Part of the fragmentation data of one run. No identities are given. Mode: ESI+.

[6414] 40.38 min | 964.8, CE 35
STRONG (above 20% of base peak)	353.8 / 506.0 / 889.5 / 946.2

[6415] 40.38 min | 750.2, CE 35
STRONG (above 20% of base peak)	585.5 / 626.8

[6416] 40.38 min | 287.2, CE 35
STRONG (above 20% of base peak)	186.9 / 226.9 / 269.2
WEAK (below 20%)	225.8 / 247.5

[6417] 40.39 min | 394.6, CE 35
STRONG (above 20% of base peak)	145.2 / 181.5 / 200.2 / 254.6 / 349.2 / 350.0 / 370.9
WEAK (below 20%)	319.0 / 330.1 / 332.0 / 353.4

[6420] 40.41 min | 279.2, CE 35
STRONG (above 20% of base peak)	204.9 / 261.1
WEAK (below 20%)	148.9 / 177.2 / 179.2 / 199.0 / 215.3 / 216.3 / 219.8 / 221.2 / 223.0 / 237.0 / 242.5 / 250.7

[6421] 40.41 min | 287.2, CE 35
STRONG (above 20% of base peak)	157.0 / 175.4 / 216.1 / 217.4 / 229.0 / 233.1 / 241.3 / 251.4 / 258.1 / 269.1
WEAK (below 20%)	223.0 / 231.0

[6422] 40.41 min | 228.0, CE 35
STRONG (above 20% of base peak)	186.8 / 209.6
WEAK (below 20%)	83.1 / 169.1 / 174.0 / 191.9

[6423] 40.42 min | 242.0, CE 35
STRONG (above 20% of base peak)	163.1 / 201.1 / 210.3
WEAK (below 20%)	180.0 / 205.3 / 224.3

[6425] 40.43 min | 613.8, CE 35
STRONG (above 20% of base peak)	606.8

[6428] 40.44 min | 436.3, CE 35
STRONG (above 20% of base peak)	390.9
WEAK (below 20%)	290.7 / 391.6 / 415.1

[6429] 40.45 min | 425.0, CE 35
STRONG (above 20% of base peak)	277.1 / 299.1 / 337.3 / 386.3 / 407.2

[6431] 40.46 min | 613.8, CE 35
STRONG (above 20% of base peak)	523.3 / 549.5 / 575.3 / 577.3 / 597.5
WEAK (below 20%)	570.4 / 604.0

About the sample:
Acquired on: LTQ-FT (Thermo Fisher Scientific)
Run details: blank or medium control
Project: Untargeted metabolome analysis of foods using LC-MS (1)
